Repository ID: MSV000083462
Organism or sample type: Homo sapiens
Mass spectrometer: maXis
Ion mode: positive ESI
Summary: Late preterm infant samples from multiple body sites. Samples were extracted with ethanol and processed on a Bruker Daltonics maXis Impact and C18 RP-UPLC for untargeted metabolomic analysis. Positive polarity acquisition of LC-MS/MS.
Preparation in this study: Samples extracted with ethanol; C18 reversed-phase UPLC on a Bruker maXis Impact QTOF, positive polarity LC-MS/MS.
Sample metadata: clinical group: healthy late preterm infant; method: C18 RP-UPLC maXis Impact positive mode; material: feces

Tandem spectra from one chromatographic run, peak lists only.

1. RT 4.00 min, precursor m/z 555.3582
strong (>30%): 133.0871 89.0610 177.1128 277.0965
medium (5-30%): 144.0784 221.1397 259.0871 553.3062 166.0918 87.0460 325.1076 134.0914 535.2913 155.1023 199.1286 175.0987 188.1048 283.1770

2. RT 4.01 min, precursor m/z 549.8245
strong (>30%): 337.1065 89.0607 133.0879
medium (5-30%): 338.1094 177.1141 233.0790 144.0789 102.0671 124.0812 339.1133 166.0906
weak (<5%): 80.0553 131.0716 234.0849 259.0836 365.1380 221.1367 134.0917

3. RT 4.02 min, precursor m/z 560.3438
strong (>30%): 133.0873 89.0608 177.1131
medium (5-30%): 102.0693 124.0820 80.0574 155.1003 337.1090 73.0303 146.0948 557.3029 87.0463 111.0752 557.8036 131.0733 349.2005
weak (<5%): 149.0629 178.1180

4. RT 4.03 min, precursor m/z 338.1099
strong (>30%): 338.1149 105.0349 336.1942
medium (5-30%): 247.0878 105.0729 205.0547 149.0606 141.0949 151.0758 215.0253 139.0772 265.0993 123.0798 191.1108

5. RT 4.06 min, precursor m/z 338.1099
strong (>30%): 338.1082 105.0363 149.0972 336.1941 163.0758 215.0243 109.0660 145.1040 131.0857 125.0620 320.2272 121.0700 137.0588 204.1111 137.0979 211.0628

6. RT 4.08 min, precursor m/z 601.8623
strong (>30%): 133.0870 89.0614 177.1133
medium (5-30%): 144.0784 102.0680 124.0832 221.1422 166.0914 337.1083 188.1055 87.0464 239.1473 155.1007 131.0709 289.1000
weak (<5%): 134.0904 146.0941 599.3653

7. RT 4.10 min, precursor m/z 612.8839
strong (>30%): 133.0873 89.0615 177.1135
medium (5-30%): 611.3319 144.0778 124.0820 102.0681 87.0463 283.1714 155.1008 146.0953 221.1407 134.0895 166.0916 337.1048 188.1039 107.0514 131.0734

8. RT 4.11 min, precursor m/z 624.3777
strong (>30%): 622.0324
medium (5-30%): 540.0087
weak (<5%): 477.9920 558.0201 475.9970 393.9730

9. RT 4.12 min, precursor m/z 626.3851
strong (>30%): 623.0374
medium (5-30%): 624.0388 133.0873 89.0615 541.0135 177.1133 559.0233
weak (<5%): 622.0346 478.9966 124.0825 102.0683 477.9954 540.0103 80.0570 87.0465

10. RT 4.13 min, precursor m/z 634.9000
strong (>30%): 133.0876 89.0613 177.1148
medium (5-30%): 144.0785 633.3437 221.1421 102.0696 124.0824 337.1060 87.0467 134.0910 166.0909 155.1016 557.2178 146.0957 349.1638 80.0569 188.1027

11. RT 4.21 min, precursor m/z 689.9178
strong (>30%): 133.0876 89.0617 177.1131
medium (5-30%): 144.0795 155.1023 124.0822 349.1668 375.1874 349.2051 337.1093 102.0710 146.0959 87.0458 351.2172 166.0909 377.1790 221.1407 80.0562

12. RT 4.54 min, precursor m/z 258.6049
strong (>30%): 105.0347 215.0245 197.0137 163.0771
medium (5-30%): 179.0031 106.0387 160.9929 216.0269 95.0508 211.0303
weak (<5%): 77.0403 164.0804 198.0176 233.0369 229.0405 193.0182 151.0327 209.0729

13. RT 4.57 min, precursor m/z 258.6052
strong (>30%): 105.0350 215.0250 197.0130
medium (5-30%): 163.0758 179.0037 164.0800 106.0384 233.0327 95.0510 131.0024 160.9915 216.0289 149.0122
weak (<5%): 112.9931 133.0188 198.0177 219.0170 77.0402

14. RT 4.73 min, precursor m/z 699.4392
strong (>30%): 369.1967 387.2069
medium (5-30%): 370.2005 388.2087 699.4368 367.2107 353.2302 247.0850
weak (<5%): 351.1892 371.2024 369.0995 385.1885 389.2099 354.2343 229.0722 697.4189

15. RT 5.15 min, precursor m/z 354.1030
strong (>30%): 354.1021 135.0444 265.1421 121.0293 105.0340
medium (5-30%): 291.1595 149.0571 267.1219 197.0157 105.0688 247.1337 352.2803 117.0701 285.0590 151.1114 131.0873 145.0670 184.0951

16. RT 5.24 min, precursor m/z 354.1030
strong (>30%): 354.1035 149.0602
medium (5-30%): 105.0346 121.1023 109.0650 177.1278 215.0197 105.0728 135.0813 95.0478 149.0943 352.2207 217.0781 111.0826 117.0685 133.0989 121.0324 137.0960

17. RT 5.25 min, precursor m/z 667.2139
strong (>30%): 353.0990 337.1040 609.2511
medium (5-30%): 354.1036 338.1068 549.2313 227.1427 335.1826 335.2181 610.2567 489.2086
weak (<5%): 287.1620 429.1895 335.0855 143.0719 369.1654 355.1045 169.0997

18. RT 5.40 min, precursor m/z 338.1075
strong (>30%): 338.1058 105.0333 125.0942
medium (5-30%): 121.1015 133.1022 109.0300 107.0861 151.1107 93.0696 95.0851 261.1012 147.0807 216.1380 137.0948 135.0780 187.1117 161.1294 177.1287

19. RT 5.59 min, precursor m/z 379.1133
strong (>30%): 379.1135
medium (5-30%): 149.0583 215.1261
weak (<5%): 105.0334 377.2237 377.1860 215.0208 151.1101 209.1169 215.0719 135.1178 123.0784 285.0681

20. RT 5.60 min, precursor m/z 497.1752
strong (>30%): 497.1749
medium (5-30%): 277.0653 261.1083 129.0528
weak (<5%): 495.2932 495.2547 278.0705 163.0732 149.0591 133.0862 495.2041 105.0331 233.0758 123.0813 137.0956 139.1125 381.0884 494.2744

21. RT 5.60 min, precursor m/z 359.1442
strong (>30%): 147.0434 359.1443
medium (5-30%): 149.0587 105.0349 148.0458 163.0742 237.1077 191.0688
weak (<5%): 150.0644 243.0977 91.0555 81.0711 106.0360 133.1007 227.0629

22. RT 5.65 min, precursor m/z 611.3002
strong (>30%): 611.2994
medium (5-30%): 423.1974 437.2102 211.0927 424.1993 125.0956
weak (<5%): 149.0604 553.2578 227.1296 609.3480 608.3483 609.3039 438.2127 415.2307 373.2001 401.2170 189.1079 159.1162

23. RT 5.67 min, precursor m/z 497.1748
strong (>30%): 497.1745
medium (5-30%): 233.0769 381.0914 382.0943
weak (<5%): 234.0799 305.0983 157.0827 149.0589 383.0969 375.1402

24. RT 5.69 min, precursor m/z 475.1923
strong (>30%): 149.0590
medium (5-30%): 105.0333 150.0620 163.0749 257.0971 193.0842
weak (<5%): 149.0237 361.1227 429.3322 355.1734 473.3016 117.0911 473.2490

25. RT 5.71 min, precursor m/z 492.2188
strong (>30%): 149.0592 163.0752 233.0762
medium (5-30%): 381.0916 277.0672 105.0326 149.0235 193.0833 129.0515 150.0610
weak (<5%): 375.1376 489.2726 164.0755 117.0910 193.0464 490.2423 107.0852 145.1028

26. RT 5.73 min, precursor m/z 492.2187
strong (>30%): 163.0745 149.0589 277.0669 149.0224 105.0334 375.1399
medium (5-30%): 129.0519 381.0927 489.2778 233.0772 164.0779 490.2836 261.1088 295.1154 147.0789 177.1284 171.0419 121.1012

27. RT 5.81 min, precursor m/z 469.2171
strong (>30%): 259.1315 303.1563 149.0585
medium (5-30%): 260.1360 277.1394 304.1587 467.1627 241.1210 467.2856 135.0444 105.0704 371.2045 117.0675
weak (<5%): 105.0323 278.1457 409.1724 131.0863 233.0813

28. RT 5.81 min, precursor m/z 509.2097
strong (>30%): 509.2094
medium (5-30%): 507.2893 506.3163 369.1871 125.0959 147.1138 127.1101 163.0763 149.0567
weak (<5%): 127.0740 389.2141 121.0655 371.2053 259.1243 135.1183 105.0691 333.1660 143.1043

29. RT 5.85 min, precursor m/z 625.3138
strong (>30%): 622.0228
medium (5-30%): 623.0259 540.0017 625.3134
weak (<5%): 477.9839 558.0116 393.9671 475.9886 455.9817 541.0030

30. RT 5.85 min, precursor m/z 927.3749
strong (>30%): 927.3751
medium (5-30%): 867.3542 868.3586 807.3343
weak (<5%): 365.2081 869.3602 808.3382 747.3090 425.2287 305.1873 687.2911 748.3167 366.2115 426.2334 809.3430 567.2530 627.2765 247.1466

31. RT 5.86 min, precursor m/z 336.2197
strong (>30%): 336.2207 294.2391
medium (5-30%): 195.0993 247.0835 105.0336 248.0855 109.1005 215.0206 107.0830 119.0869 149.0585 106.0352 295.2428 217.0757 123.0775 95.0850 205.1175 227.0627

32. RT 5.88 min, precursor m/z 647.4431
strong (>30%): 335.2162
medium (5-30%): 336.2191 337.1015 337.2289
weak (<5%): 355.1764 338.1024

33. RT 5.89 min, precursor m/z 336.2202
strong (>30%): 336.2200 247.0834 294.2419
medium (5-30%): 261.1004 105.0324 109.0999 149.0578 195.0989 229.0730 277.2137 217.0752 215.0187 95.0840 89.0204 93.0694 133.1007 139.1110 81.0681

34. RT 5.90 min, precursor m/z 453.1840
strong (>30%): 453.1843
medium (5-30%): 451.2633 451.2267 163.0744 149.0600 109.1020 107.0849 401.2633 369.1852 371.2036 351.1747 161.0356 179.0429 141.0957 125.0959 89.0624 153.0923 450.2790

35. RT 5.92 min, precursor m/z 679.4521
strong (>30%): 679.4548
medium (5-30%): 365.1326 337.1017
weak (<5%): 363.1157 677.4360 366.1360 367.2102 335.2165 364.1219 365.1890 677.3645 321.1074 365.2275 367.1529 381.1259 369.1889 336.2185 341.1919

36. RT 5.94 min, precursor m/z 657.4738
strong (>30%): 117.0903 175.1322 369.1926
medium (5-30%): 351.1790 233.1749 341.1262 371.2066 617.3405 213.9680 365.1606 370.1950 387.2006 311.1254 383.1717 655.3246 247.0812 99.0793 343.1250

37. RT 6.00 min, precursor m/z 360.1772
strong (>30%): 121.0281 105.0328 163.0736 179.0685 149.0597
medium (5-30%): 106.0360 164.0782 122.0320 133.0626 201.1484 218.1454 123.0787 137.0950
weak (<5%): 150.0629

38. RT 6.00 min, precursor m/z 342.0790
strong (>30%): 105.0334 149.0586
medium (5-30%): 283.0231 238.9984 212.9816 150.9830 195.0085 163.0737 106.0365 95.0493 168.9930 176.9982 230.9924
weak (<5%): 220.9883 265.0096 150.0620 95.0846 194.9718

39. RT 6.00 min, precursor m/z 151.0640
strong (>30%): 105.0345 95.0490
medium (5-30%): 77.0392 149.0588 106.0376
weak (<5%): 96.0524 78.0423

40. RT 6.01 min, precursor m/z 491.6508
strong (>30%): 334.0935 149.0587 105.0332
medium (5-30%): 475.1018 335.0961 371.0765 215.0205 285.0618 389.0870 476.1057 150.0621 197.0103 267.0517
weak (<5%): 106.0365 179.0001 273.0746 345.0608 336.0905

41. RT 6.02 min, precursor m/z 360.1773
strong (>30%): 149.0588 105.0330
medium (5-30%): 150.0617 163.0736 121.0285 201.1466 127.1135 179.0689
weak (<5%): 109.0999 125.0949 95.0874 217.1436 93.0668 145.1211 107.0879 97.1008 106.0356 133.0987

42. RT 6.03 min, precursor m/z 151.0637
strong (>30%): 105.0345 95.0490
medium (5-30%): 77.0391 149.0586 106.0375
weak (<5%): 96.0524 78.0424

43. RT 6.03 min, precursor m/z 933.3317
strong (>30%): 619.2191 620.2222
medium (5-30%): 637.2296 621.2208 469.0425
weak (<5%): 638.2319 622.2225

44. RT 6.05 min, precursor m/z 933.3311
strong (>30%): 619.2183 620.2215
medium (5-30%): 637.2273 621.2200 469.0421
weak (<5%): 638.2314 622.2214 451.0314

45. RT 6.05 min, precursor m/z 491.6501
strong (>30%): 334.0934 149.0585 105.0330
medium (5-30%): 475.1018 371.0764 335.0967 215.0206 389.0867 285.0616 476.1057 197.0105 150.0621 267.0512
weak (<5%): 179.0004 106.0362 345.0612 273.0740 372.0793

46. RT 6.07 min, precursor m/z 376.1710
strong (>30%): 149.0586
medium (5-30%): 105.0330 150.0619

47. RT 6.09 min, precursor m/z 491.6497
strong (>30%): 334.0925 149.0583 105.0329
medium (5-30%): 475.1011 215.0202 371.0757 335.0958 285.0604 389.0857 476.1039 150.0618 267.0514 197.0100
weak (<5%): 345.0610 106.0357 179.0000 373.2216 372.0818

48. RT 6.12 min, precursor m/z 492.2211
strong (>30%): 334.0921 149.0582 105.0328
medium (5-30%): 475.1007 215.0203 371.0751 285.0608 335.0945 389.0833 267.0508 197.0098 476.1052 150.0617
weak (<5%): 178.9998 373.2233 106.0363 345.0606 336.0899

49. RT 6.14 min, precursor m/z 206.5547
strong (>30%): 105.0337 197.0099 178.9998
medium (5-30%): 95.0484 77.0378 160.9898 150.9839 106.0376 168.9947
weak (<5%): 203.0554

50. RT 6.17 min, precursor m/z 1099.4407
strong (>30%): 1099.4420
medium (5-30%): 1039.4243 1040.4246
weak (<5%): 979.4025 1041.4316 980.4063 919.3742 477.2606 537.2792 538.2785 478.2631 597.2997 418.2439 417.2368 981.4070 1042.4406 920.3839 1039.2960

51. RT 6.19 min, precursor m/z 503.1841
strong (>30%): 149.0580
medium (5-30%): 105.0325 150.0613
weak (<5%): 193.0836 99.0431 337.1244

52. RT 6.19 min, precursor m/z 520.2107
strong (>30%): 149.0580
medium (5-30%): 105.0330 150.0610 193.0835
weak (<5%): 334.0916 337.1237 271.0697 99.0436

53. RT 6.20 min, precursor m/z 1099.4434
strong (>30%): 1099.4423
medium (5-30%): 1039.4219 1040.4237
weak (<5%): 979.4003 1041.4248 980.4037 537.2798 725.4782 417.2379 919.3801 726.4728 477.2578 920.3843 1042.4386 981.4015 859.3640 357.2112 478.2661

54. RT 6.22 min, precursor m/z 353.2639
strong (>30%): 233.0753 261.2182 107.0845 121.1000 93.0696 149.1312 135.1151
medium (5-30%): 81.0696 131.0839 145.0983 95.0852 243.2073 109.1014 173.1309 133.1002 79.0548 262.2221 163.1458

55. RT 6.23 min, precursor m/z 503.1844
strong (>30%): 149.0578
medium (5-30%): 105.0325 150.0609 282.0784
weak (<5%): 193.0832 99.0435 373.2210 121.0278

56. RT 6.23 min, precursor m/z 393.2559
strong (>30%): 393.2545
medium (5-30%): 391.2378 105.0321 373.2229 355.2098 163.0725 149.0589 231.0598 337.2021
weak (<5%): 277.0976 133.0984 195.0579 353.1951 221.1502 229.0719

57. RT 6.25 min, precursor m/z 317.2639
strong (>30%): 149.0579 105.0325
medium (5-30%): 150.0613
weak (<5%): 106.0356 95.0841

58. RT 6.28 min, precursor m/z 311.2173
strong (>30%): 149.0577 105.0328 293.2057
medium (5-30%): 294.2106
weak (<5%): 165.1257 81.0703 107.0840 247.2016 95.0478 133.0999 275.1978 295.2193 91.0534 79.0547 93.0690 83.0865 95.0855 97.0999

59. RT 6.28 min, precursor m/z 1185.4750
strong (>30%): 1185.4760
medium (5-30%): 1125.4557 1126.4603
weak (<5%): 1065.4299 1127.4636 1066.4436 1005.4204 563.2897 503.2731 564.2976 443.2545 623.3192 1006.4168 684.3285 383.2294 945.3979 444.2627 683.3380

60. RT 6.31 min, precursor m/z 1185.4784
strong (>30%): 1185.4773
medium (5-30%): 1125.4557 1126.4578
weak (<5%): 1065.4314 1127.4617 1066.4353 563.2936 1005.4249 564.2992 623.3136 624.3168 1125.3547 383.2285 945.3956 1128.4727 504.2714 1183.4724 444.2579

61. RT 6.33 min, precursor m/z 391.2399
strong (>30%): 391.2394
medium (5-30%): 105.0317 149.0586 163.0742
weak (<5%): 389.2171 195.0602 149.0246 215.0201 261.1036

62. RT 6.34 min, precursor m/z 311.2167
strong (>30%): 149.0581 105.0330
medium (5-30%): 293.2065
weak (<5%): 121.1006 111.0427 79.0538 294.2106 105.0698 247.1998 107.0837 125.0939 109.0999 91.0528 95.0842 153.1262

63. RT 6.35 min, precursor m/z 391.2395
strong (>30%): 391.2393
medium (5-30%): 163.0720 149.0581 105.0325
weak (<5%): 351.1774 317.2043 389.2149 349.1628 119.0518 197.0096 369.1966 195.0645

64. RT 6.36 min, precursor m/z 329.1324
strong (>30%): 149.0580 163.0732 119.0480 105.0325
medium (5-30%): 164.0761 150.0609 120.0518
weak (<5%): 91.0544

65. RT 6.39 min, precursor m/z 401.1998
strong (>30%): 401.2006 345.1378
medium (5-30%): 149.0583 105.0329 271.0690 289.0764 346.1435 197.0090 221.0808 163.0730
weak (<5%): 215.0226 109.0994 399.3030 113.0950 347.2040 107.0855 133.0983 329.2017

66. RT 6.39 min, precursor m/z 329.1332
strong (>30%): 149.0576 163.0730 119.0478
medium (5-30%): 105.0322 164.0776 150.0605
weak (<5%): 120.0505 91.0534 106.0357

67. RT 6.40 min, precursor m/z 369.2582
strong (>30%): 151.1097 277.2116 165.1253
medium (5-30%): 95.0485 81.0697 133.0990 107.0838 147.1148 81.0338 93.0687 249.2177 161.1301 109.0997 105.0691 179.1405 95.0846 125.0947 119.0836

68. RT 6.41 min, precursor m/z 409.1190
strong (>30%): 409.1177
medium (5-30%): 405.1517 407.1478 369.1891 149.0564 95.0503 81.0705 135.1137 147.1146 105.0323

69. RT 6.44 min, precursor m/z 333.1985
strong (>30%): 149.0574
medium (5-30%): 105.0326 150.0613 333.1994
weak (<5%): 197.0073 331.1872 178.9997

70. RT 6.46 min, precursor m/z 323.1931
strong (>30%): 136.9979
medium (5-30%): 155.0084 109.0037
weak (<5%): 211.0691 138.0013

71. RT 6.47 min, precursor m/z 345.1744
strong (>30%): 345.1737 289.1129 105.0318
medium (5-30%): 163.0725 233.0508 215.0402
weak (<5%): 290.1141 149.0552 164.0760 106.0354 158.9830 95.0501 210.9649 176.9900 91.0541 285.0409 228.9726 234.0557

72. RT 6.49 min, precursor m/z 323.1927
strong (>30%): 136.9978
medium (5-30%): 155.0083 109.0037
weak (<5%): 211.0691 138.0012

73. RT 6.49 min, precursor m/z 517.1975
strong (>30%): 149.0576
medium (5-30%): 150.0607 105.0325 193.0825
weak (<5%): 113.0581

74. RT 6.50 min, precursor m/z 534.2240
strong (>30%): 149.0575
medium (5-30%): 193.0833 105.0320 150.0604
weak (<5%): 113.0577 531.3588 351.1356
